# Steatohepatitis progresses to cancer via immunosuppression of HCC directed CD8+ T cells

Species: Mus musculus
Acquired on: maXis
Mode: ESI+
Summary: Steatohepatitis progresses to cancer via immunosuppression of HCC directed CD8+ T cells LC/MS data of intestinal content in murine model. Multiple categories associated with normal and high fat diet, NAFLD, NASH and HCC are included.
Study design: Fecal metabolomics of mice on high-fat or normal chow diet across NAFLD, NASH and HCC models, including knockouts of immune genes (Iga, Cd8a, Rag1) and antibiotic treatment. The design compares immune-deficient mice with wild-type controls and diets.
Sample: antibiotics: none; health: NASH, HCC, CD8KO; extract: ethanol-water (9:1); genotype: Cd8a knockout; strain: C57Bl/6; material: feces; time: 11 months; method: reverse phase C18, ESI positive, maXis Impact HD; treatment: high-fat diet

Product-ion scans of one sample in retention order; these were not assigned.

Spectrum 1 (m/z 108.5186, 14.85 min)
1. 87.0038 -> 1.000
2. 96.0094 -> 0.511
3. 77.9981 -> 0.127
4. 105.0163 -> 0.071
5. 86.0056 -> 0.068
6. 82.9972 -> 0.045
7. 95.0119 -> 0.042
8. 98.0157 -> 0.042

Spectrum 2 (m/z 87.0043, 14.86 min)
1. 84.0165 -> 1.000
2. 87.0044 -> 0.959
3. 75.0070 -> 0.720
4. 82.9795 -> 0.420

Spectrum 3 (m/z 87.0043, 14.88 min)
1. 75.0093 -> 1.000
2. 84.0175 -> 0.945
3. 87.0040 -> 0.466
4. 80.0147 -> 0.260
5. 81.9971 -> 0.164

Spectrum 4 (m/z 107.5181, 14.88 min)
1. 93.0219 -> 1.000
2. 95.0137 -> 0.749
3. 84.0159 -> 0.710
4. 86.0061 -> 0.673
5. 75.0083 -> 0.459
6. 104.0184 -> 0.434
7. 82.9810 -> 0.308
8. 102.0265 -> 0.271
9. 105.0312 -> 0.220
10. 88.0058 -> 0.195
11. 92.9978 -> 0.182
12. 77.0004 -> 0.138
13. 85.0313 -> 0.107

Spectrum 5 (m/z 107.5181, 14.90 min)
1. 93.0215 -> 1.000
2. 86.0064 -> 0.687
3. 95.0108 -> 0.275
4. 84.0145 -> 0.265
5. 87.0045 -> 0.239
6. 99.0184 -> 0.120
7. 76.9992 -> 0.084
8. 82.9817 -> 0.076
9. 102.0261 -> 0.076
10. 104.0245 -> 0.076
11. 99.0557 -> 0.066
12. 88.9516 -> 0.064
13. 75.0099 -> 0.061
14. 86.9780 -> 0.059

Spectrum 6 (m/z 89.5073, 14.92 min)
1. 87.0044 -> 1.000
2. 86.0074 -> 0.148
3. 77.9988 -> 0.076

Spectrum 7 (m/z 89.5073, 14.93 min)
1. 87.0043 -> 1.000
2. 86.0064 -> 0.074
3. 77.9986 -> 0.045

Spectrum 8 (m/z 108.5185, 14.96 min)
1. 87.0047 -> 1.000
2. 96.0106 -> 0.496
3. 99.9484 -> 0.272
4. 86.0065 -> 0.150
5. 77.9997 -> 0.080
6. 88.0056 -> 0.066
7. 93.0212 -> 0.065
8. 97.0123 -> 0.055
9. 90.9472 -> 0.052
10. 105.0173 -> 0.052
11. 95.0118 -> 0.050

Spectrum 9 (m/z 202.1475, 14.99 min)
1. 176.9751 -> 1.000
2. 195.9684 -> 0.842
3. 159.9707 -> 0.750
4. 158.9631 -> 0.741
5. 128.9504 -> 0.636
6. 177.9581 -> 0.601
7. 114.9715 -> 0.390
8. 136.9558 -> 0.320
9. 159.9504 -> 0.298
10. 178.9729 -> 0.298
11. 118.9418 -> 0.285
12. 177.9815 -> 0.285
13. 167.0252 -> 0.276
14. 135.9457 -> 0.263

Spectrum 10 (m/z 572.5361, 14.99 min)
1. 526.5065 -> 1.000
2. 527.0124 -> 0.229
3. 540.0223 -> 0.165
4. 374.7618 -> 0.161
5. 544.0162 -> 0.149
6. 76.9335 -> 0.141
7. 372.0064 -> 0.133
8. 547.0365 -> 0.133
9. 167.0005 -> 0.129
10. 539.4886 -> 0.129
11. 520.1274 -> 0.125
12. 440.9198 -> 0.120
13. 492.9353 -> 0.120
14. 540.5048 -> 0.120

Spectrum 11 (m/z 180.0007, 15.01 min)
1. 159.9706 -> 1.000
2. 141.9578 -> 0.570
3. 115.9806 -> 0.307
4. 178.1243 -> 0.226
5. 97.9690 -> 0.199
6. 157.9770 -> 0.128
7. 177.9836 -> 0.115
8. 140.9508 -> 0.111
9. 155.9741 -> 0.106
10. 164.9886 -> 0.103
11. 113.9694 -> 0.101
12. 173.0379 -> 0.093
13. 139.9638 -> 0.084
14. 143.9776 -> 0.079
